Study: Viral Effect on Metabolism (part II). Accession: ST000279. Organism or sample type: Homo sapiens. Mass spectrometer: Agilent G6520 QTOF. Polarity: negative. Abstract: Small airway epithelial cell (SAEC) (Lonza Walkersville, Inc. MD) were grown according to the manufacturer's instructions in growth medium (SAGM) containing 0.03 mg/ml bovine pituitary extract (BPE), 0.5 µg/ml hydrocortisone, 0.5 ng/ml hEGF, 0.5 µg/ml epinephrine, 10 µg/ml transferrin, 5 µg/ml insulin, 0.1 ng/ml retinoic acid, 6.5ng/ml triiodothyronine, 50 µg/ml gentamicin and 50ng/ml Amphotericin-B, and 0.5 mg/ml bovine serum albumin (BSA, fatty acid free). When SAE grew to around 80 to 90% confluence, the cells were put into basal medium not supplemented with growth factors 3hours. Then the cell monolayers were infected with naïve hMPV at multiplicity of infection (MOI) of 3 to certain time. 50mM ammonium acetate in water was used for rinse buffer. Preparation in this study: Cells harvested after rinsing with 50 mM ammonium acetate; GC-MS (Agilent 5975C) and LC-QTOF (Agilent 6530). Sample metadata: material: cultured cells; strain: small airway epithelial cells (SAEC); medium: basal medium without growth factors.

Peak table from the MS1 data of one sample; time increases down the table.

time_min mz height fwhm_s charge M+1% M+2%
22.21 301.236 1.3e3 31 - - -
22.21 391.252 1.3e3 15 - - -
22.21 505.987 1.3e3 32 - - -
22.22 255.025 1.7e3 74 - - -
22.32 461.290 1.9e3 51 - - -
22.32 293.892 1.5e3 13 - - -
22.36 132.999 1.6e3 59 - - -
22.36 260.918 1.4e3 30 - - -
22.36 489.289 1.3e3 9 - - -
22.37 583.343 1.3e3 24 - - -
22.39 297.203 1.5e3 48 - - -
22.39 339.031 1.5e3 62 - - -
22.41 489.278 1.3e3 7 - - -
22.42 198.955 1.4e3 27 - - -
22.44 463.282 1.2e3 10 - - -
22.49 259.921 1.6e3 104 - - -
22.51 475.299 1.3e3 59 - - -
22.52 448.264 1.3e3 7 - - -
22.54 254.024 1.3e3 17 - - -
22.57 391.252 1.2e3 13 - - -
22.59 214.914 1.9e3 53 - - -
22.61 450.317 1.7e3 21 - - -
22.61 195.035 1.6e3 92 - - -
22.64 116.998 1.3e3 34 - - -
22.67 155.061 1.4e3 75 - - -
22.67 254.022 1.3e3 48 - - -
22.72 463.289 1.5e3 14 - - -
22.72 417.270 1.2e3 66 - - -
22.76 365.233 1.3e3 33 - - -
22.81 192.904 2.8e3 368 - - -
22.82 448.268 1.5e3 62 - - -
22.89 390.965 1.3e3 33 - - -
22.99 196.995 2.5e3 81 - - -
23.01 195.033 1.3e3 11 - - -
23.04 347.211 1.3e3 53 - - -
23.06 249.024 3.0e3 33 - - -
23.06 288.910 1.7e3 50 - - -
23.06 155.061 1.3e3 6 - - -
23.06 456.831 1.2e3 18 - - -
23.07 461.288 1.6e3 104 - - -
23.07 391.248 1.3e3 55 - - -
23.09 463.293 1.5e3 16 - - -
23.11 473.279 2.0e3 61 - - -
23.12 249.027 2.9e3 32 - - -
23.14 255.023 1.5e3 16 - - -
23.14 116.998 1.3e3 29 - - -
23.17 167.024 1.3e3 60 - - -
23.21 380.903 1.6e3 53 - - -
23.21 207.200 1.3e3 13 - - -
23.22 211.064 1.3e3 44 - - -
23.22 780.028 1.2e3 239 - - -
23.24 288.912 1.9e3 6 - - -
23.36 253.071 3.8e3 66 1 11 -
23.36 325.022 1.8e3 46 - - -
23.36 423.275 1.6e3 143 - - -
23.36 307.017 1.3e3 27 - - -
23.37 255.024 1.7e3 25 - - -
23.37 364.237 1.3e3 46 - - -
23.42 286.048 1.7e3 75 - - -
23.44 463.286 1.3e3 24 - - -
23.47 168.964 1.4e3 151 - - -
23.49 263.040 1.9e3 26 - - -
23.51 215.035 1.4e3 85 - - -
23.54 195.033 1.5e3 60 - - -
23.54 176.979 1.4e3 74 - - -
23.59 435.286 1.9e3 26 - - -
23.61 121.129 1.5e3 11 - - -
23.61 391.248 1.4e3 66 - - -
23.61 192.069 1.4e3 8 - - -
23.62 440.871 2.9e3 256 - - -
23.62 380.905 1.6e3 8 - - -
23.64 198.955 1.8e3 63 - - -
23.64 288.913 1.5e3 6 - - -
23.67 463.290 1.2e3 17 - - -
23.69 476.840 1.2e3 52 - - -
23.71 255.022 1.4e3 7 - - -
23.72 297.028 1.6e3 159 - - -
23.74 311.901 1.3e3 79 - - -
23.76 254.022 1.7e3 71 - - -
23.76 288.910 1.6e3 14 - - -
23.77 176.979 1.4e3 32 - - -
23.77 287.044 1.3e3 50 - - -
23.79 358.879 1.9e3 259 - - -
23.79 286.048 1.8e3 101 - - -
23.81 448.265 1.3e3 47 - - -
23.82 191.021 1.4e3 166 - - -
23.84 198.958 1.3e3 7 - - -
23.84 225.079 1.3e3 20 - - -
23.84 439.875 1.2e3 85 - - -
23.86 435.281 2.1e3 15 1 31 -
23.86 255.020 1.7e3 9 - - -
23.86 475.300 1.3e3 42 - - -
23.87 249.026 3.0e3 60 - - -
23.87 260.919 1.6e3 125 - - -
23.87 255.025 1.4e3 8 - - -
23.87 307.012 1.3e3 14 - - -
23.87 270.936 1.2e3 5 - - -
23.91 380.902 1.6e3 27 - - -
23.97 518.848 1.5e3 235 - - -
23.99 196.996 2.3e3 14 - - -
